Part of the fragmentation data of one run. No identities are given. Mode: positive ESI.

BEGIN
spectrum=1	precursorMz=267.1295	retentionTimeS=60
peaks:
114.061 [6]
120.079 [5]
175.004 [9]
207.096 [10]
224.127 [7]
267.129 [100]
END

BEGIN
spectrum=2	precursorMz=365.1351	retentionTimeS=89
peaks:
303.140 [100]
304.143 [17]
305.143 [5]
365.133 [10]
END

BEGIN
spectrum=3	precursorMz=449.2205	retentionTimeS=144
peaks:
97.030 [3]
127.031 [3]
155.064 [4]
346.182 [30]
347.186 [6]
348.178 [3]
372.163 [6]
389.126 [3]
389.187 [100]
390.191 [18]
449.221 [19]
END

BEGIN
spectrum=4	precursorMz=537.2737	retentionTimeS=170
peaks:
199.089 [1]
243.114 [1]
375.193 [1]
434.234 [20]
435.235 [3]
436.239 [1]
460.226 [2]
477.242 [100]
478.243 [27]
479.246 [6]
537.273 [50]
END

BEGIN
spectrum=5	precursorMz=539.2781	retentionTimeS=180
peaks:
175.039 [3]
181.047 [4]
227.099 [5]
231.065 [2]
293.096 [3]
479.171 [3]
479.245 [100]
480.249 [25]
481.170 [3]
481.245 [4]
END

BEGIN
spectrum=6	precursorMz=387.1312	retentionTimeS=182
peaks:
139.005 [4]
182.019 [4]
195.030 [37]
196.035 [5]
213.041 [100]
214.042 [6]
231.052 [68]
232.054 [5]
249.034 [4]
249.061 [11]
306.185 [6]
385.210 [4]
END

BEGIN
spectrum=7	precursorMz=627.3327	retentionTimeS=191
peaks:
181.047 [3]
249.108 [2]
389.116 [2]
542.017 [5]
567.300 [100]
568.304 [26]
569.305 [6]
623.034 [3]
624.034 [37]
625.030 [4]
END

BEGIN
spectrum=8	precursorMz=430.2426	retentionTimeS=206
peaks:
81.068 [7]
99.043 [6]
102.091 [5]
103.091 [2]
115.037 [12]
123.115 [16]
124.119 [3]
130.998 [2]
159.062 [30]
216.120 [100]
217.126 [13]
242.139 [6]
267.152 [2]
430.241 [8]
END

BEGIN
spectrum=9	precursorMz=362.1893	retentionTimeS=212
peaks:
132.097 [10]
233.067 [13]
314.230 [10]
338.169 [11]
362.187 [100]
END

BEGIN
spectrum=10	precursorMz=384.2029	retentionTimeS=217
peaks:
89.060 [10]
181.047 [11]
213.082 [9]
304.166 [9]
382.230 [12]
384.203 [100]
END

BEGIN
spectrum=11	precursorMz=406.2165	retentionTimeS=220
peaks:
89.059 [4]
225.146 [4]
403.698 [4]
406.215 [100]
END

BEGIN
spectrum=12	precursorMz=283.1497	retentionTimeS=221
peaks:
85.026 [100]
97.098 [5]
114.063 [3]
144.101 [16]
181.130 [2]
195.146 [3]
206.164 [2]
227.124 [11]
250.154 [2]
252.169 [2]
283.153 [2]
END

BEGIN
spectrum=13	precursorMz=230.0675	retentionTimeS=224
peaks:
77.036 [12]
92.998 [1]
95.047 [1]
100.989 [7]
105.031 [77]
106.035 [6]
116.999 [5]
118.978 [1]
144.079 [2]
145.014 [7]
145.089 [2]
147.981 [13]
149.057 [24]
150.061 [2]
151.973 [1]
160.109 [1]
160.988 [100]
161.993 [8]
163.024 [4]
164.981 [2]
165.992 [6]
166.993 [1]
178.999 [61]
179.971 [3]
180.004 [3]
184.002 [4]
197.010 [22]
198.014 [1]
205.014 [1]
215.020 [8]
END

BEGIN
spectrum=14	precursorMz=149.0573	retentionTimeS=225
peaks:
70.981 [2]
77.037 [32]
78.042 [4]
81.031 [2]
95.046 [4]
105.031 [100]
106.003 [3]
106.035 [7]
149.056 [13]
END

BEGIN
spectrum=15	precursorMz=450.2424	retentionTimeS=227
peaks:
233.074 [9]
447.233 [7]
450.242 [100]
END

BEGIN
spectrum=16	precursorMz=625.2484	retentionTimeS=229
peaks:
289.941 [1]
331.953 [2]
351.958 [1]
393.969 [3]
413.975 [2]
415.973 [2]
455.986 [3]
475.994 [3]
477.991 [5]
540.006 [11]
541.008 [2]
558.018 [4]
622.029 [100]
623.032 [28]
END

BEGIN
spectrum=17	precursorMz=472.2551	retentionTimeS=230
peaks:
99.983 [5]
131.047 [5]
233.073 [5]
327.156 [5]
409.228 [5]
469.254 [5]
472.256 [100]
END

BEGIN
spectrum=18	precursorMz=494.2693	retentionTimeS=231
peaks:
133.082 [2]
144.075 [1]
166.085 [1]
181.049 [2]
249.035 [1]
433.254 [1]
435.233 [1]
491.258 [3]
491.765 [1]
494.268 [100]
END

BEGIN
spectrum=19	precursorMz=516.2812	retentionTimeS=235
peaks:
175.141 [4]
516.281 [100]
END

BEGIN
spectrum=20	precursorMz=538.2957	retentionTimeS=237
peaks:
89.058 [1]
535.285 [3]
536.289 [2]
538.294 [100]
END

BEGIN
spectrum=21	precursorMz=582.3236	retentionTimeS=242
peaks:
133.084 [3]
337.104 [2]
582.323 [100]
END

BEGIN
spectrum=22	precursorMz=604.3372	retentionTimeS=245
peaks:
87.042 [5]
239.059 [5]
604.336 [100]
END

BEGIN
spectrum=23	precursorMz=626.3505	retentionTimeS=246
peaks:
289.941 [1]
331.951 [1]
332.955 [1]
351.955 [1]
373.957 [1]
393.980 [2]
394.973 [1]
415.978 [1]
456.990 [3]
457.987 [2]
475.992 [2]
476.997 [2]
477.993 [2]
478.991 [5]
540.016 [2]
541.010 [10]
542.008 [3]
559.019 [3]
560.029 [1]
622.026 [3]
623.032 [100]
623.332 [1]
624.033 [27]
626.346 [25]
END

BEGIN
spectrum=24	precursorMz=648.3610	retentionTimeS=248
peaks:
337.106 [24]
646.350 [5]
648.364 [100]
END

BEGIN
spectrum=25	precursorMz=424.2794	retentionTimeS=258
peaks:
86.069 [4]
93.067 [5]
95.083 [6]
109.098 [13]
114.064 [100]
115.065 [4]
119.084 [6]
127.109 [9]
133.100 [4]
135.079 [3]
137.091 [5]
139.109 [48]
140.113 [4]
149.093 [5]
151.109 [17]
155.103 [23]
156.105 [3]
159.114 [5]
165.128 [4]
177.123 [6]
179.101 [3]
191.104 [4]
195.131 [7]
247.203 [8]
265.216 [3]
275.197 [17]
276.202 [3]
293.209 [79]
294.212 [13]
295.211 [3]
311.222 [15]
422.224 [3]
424.282 [13]
END

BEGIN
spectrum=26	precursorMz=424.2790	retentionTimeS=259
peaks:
81.031 [3]
93.065 [3]
97.099 [4]
109.099 [5]
114.063 [100]
117.066 [3]
135.110 [3]
137.093 [4]
139.111 [7]
147.114 [5]
149.094 [5]
151.110 [7]
155.104 [7]
163.110 [5]
165.125 [10]
167.105 [6]
175.108 [4]
181.118 [5]
193.120 [9]
195.135 [5]
211.129 [14]
223.130 [9]
237.140 [3]
239.180 [3]
247.206 [8]
257.185 [4]
275.199 [12]
293.209 [55]
294.214 [16]
311.220 [11]
422.224 [3]
424.276 [8]
END

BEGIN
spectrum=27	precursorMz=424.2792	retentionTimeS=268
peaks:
81.032 [3]
95.048 [4]
99.078 [5]
109.098 [9]
114.063 [100]
115.068 [6]
127.110 [3]
137.093 [3]
139.109 [27]
141.088 [4]
147.113 [3]
149.091 [4]
149.132 [4]
151.109 [17]
155.104 [14]
159.115 [4]
165.127 [4]
166.130 [3]
177.123 [4]
181.120 [4]
191.143 [3]
193.119 [13]
194.123 [4]
195.133 [6]
211.130 [17]
223.133 [5]
257.185 [3]
265.212 [3]
275.197 [12]
276.202 [6]
293.209 [59]
294.211 [12]
311.218 [10]
406.270 [5]
421.260 [3]
424.279 [34]
END

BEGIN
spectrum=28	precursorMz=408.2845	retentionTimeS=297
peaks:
114.063 [100]
115.065 [4]
135.114 [3]
165.123 [3]
179.140 [17]
180.145 [2]
277.214 [16]
295.224 [56]
296.227 [10]
297.229 [2]
408.282 [10]
END

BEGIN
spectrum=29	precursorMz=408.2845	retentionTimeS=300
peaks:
83.083 [2]
86.069 [2]
95.083 [2]
109.099 [2]
114.064 [100]
115.064 [5]
119.085 [2]
123.079 [2]
123.112 [2]
127.106 [2]
133.097 [3]
137.093 [2]
151.114 [2]
153.130 [2]
165.126 [3]
167.138 [1]
179.140 [7]
193.155 [2]
195.134 [2]
224.174 [4]
231.213 [2]
259.205 [1]
277.213 [15]
278.217 [2]
295.225 [54]
296.228 [9]
369.191 [1]
392.292 [2]
408.284 [6]
END

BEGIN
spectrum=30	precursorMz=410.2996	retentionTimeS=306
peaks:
86.070 [2]
95.085 [1]
114.064 [100]
115.066 [8]
121.098 [1]
127.107 [1]
135.115 [1]
141.127 [1]
179.141 [6]
249.215 [1]
277.213 [4]
278.221 [1]
295.224 [16]
296.228 [4]
392.290 [3]
410.299 [16]
END

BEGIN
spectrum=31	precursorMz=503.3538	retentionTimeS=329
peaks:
417.175 [5]
501.337 [10]
503.355 [100]
END

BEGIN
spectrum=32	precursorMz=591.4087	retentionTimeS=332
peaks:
245.138 [3]
359.212 [3]
575.317 [3]
589.294 [3]
589.392 [11]
591.408 [100]
END

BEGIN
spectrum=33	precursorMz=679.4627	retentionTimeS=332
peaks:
337.107 [6]
353.178 [4]
365.137 [6]
677.408 [5]
677.448 [10]
679.458 [100]
END

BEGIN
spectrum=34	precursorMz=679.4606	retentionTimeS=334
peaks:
337.105 [5]
677.448 [12]
679.461 [100]
END

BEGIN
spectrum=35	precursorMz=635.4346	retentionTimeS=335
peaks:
125.093 [9]
171.099 [12]
227.126 [9]
397.222 [7]
427.237 [8]
445.242 [7]
569.326 [5]
633.358 [5]
633.424 [14]
635.435 [100]
END

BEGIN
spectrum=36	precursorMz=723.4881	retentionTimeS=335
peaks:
151.069 [4]
721.469 [13]
723.487 [100]
END

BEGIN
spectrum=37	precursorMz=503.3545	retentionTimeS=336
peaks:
501.284 [6]
501.338 [19]
503.353 [100]
END

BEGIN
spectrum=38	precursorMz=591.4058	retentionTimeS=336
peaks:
589.392 [12]
591.409 [100]
END

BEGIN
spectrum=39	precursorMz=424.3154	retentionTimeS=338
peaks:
95.083 [7]
107.085 [8]
114.064 [12]
121.097 [11]
135.115 [9]
145.097 [8]
149.090 [5]
149.130 [4]
153.126 [12]
163.108 [7]
181.121 [10]
213.144 [23]
261.220 [4]
279.230 [17]
293.249 [5]
296.257 [10]
311.256 [100]
312.113 [5]
312.259 [26]
313.255 [5]
382.329 [8]
392.291 [23]
422.281 [7]
424.319 [11]
END

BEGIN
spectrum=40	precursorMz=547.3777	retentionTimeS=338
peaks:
125.094 [4]
153.091 [4]
227.127 [7]
337.099 [5]
545.261 [6]
545.321 [6]
545.366 [21]
547.381 [100]
END

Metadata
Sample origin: Homo sapiens
MS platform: maXis
Clinical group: pregnant
Method: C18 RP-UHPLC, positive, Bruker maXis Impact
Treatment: before probiotic supplement
Material: vaginal swab
Project: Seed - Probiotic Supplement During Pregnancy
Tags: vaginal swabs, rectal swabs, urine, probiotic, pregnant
